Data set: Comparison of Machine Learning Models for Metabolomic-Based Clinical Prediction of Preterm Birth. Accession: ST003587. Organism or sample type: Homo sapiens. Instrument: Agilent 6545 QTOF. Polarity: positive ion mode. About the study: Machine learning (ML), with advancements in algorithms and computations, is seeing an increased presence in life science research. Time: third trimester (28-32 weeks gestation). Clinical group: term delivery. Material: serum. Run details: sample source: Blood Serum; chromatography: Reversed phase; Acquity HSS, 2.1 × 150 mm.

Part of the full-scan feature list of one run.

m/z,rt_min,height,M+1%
302.232,6.24,1.4e3,-
596.368,6.24,1.3e3,-
241.140,6.25,1.7e3,-
305.135,6.25,9.0e2,-
239.161,6.26,3.0e3,15
341.192,6.26,9.3e2,-
180.048,6.27,2.5e3,13
237.109,6.27,2.1e3,14
521.291,6.27,9.8e2,-
183.149,6.28,1.6e3,-
225.146,6.28,9.7e2,-
197.078,6.28,1.8e3,-
249.109,6.29,1.4e3,-
267.120,6.31,4.3e3,-
639.391,6.31,3.9e3,-
535.033,6.31,1.3e3,22
105.033,6.31,1.0e3,-
223.093,6.32,9.3e2,-
565.317,6.32,8.7e2,-
640.394,6.33,9.4e2,-
302.031,6.33,7.3e2,-
227.126,6.33,6.9e2,-
323.145,6.33,6.8e2,-
261.109,6.34,1.9e3,18
363.215,6.34,2.1e3,29
235.130,6.35,2.6e3,-
683.417,6.35,2.0e3,27
299.145,6.37,2.3e3,18
353.203,6.37,1.4e3,36
209.114,6.38,3.5e3,11
222.146,6.38,1.4e3,-
279.155,6.38,1.1e3,-
252.156,6.38,1.3e3,-
235.094,6.39,2.5e3,-
375.216,6.39,1.8e3,-
190.086,6.39,1.1e3,-
130.065,6.39,7.7e2,-
157.079,6.39,7.6e2,-
197.114,6.40,8.8e2,-
609.343,6.40,6.8e2,-
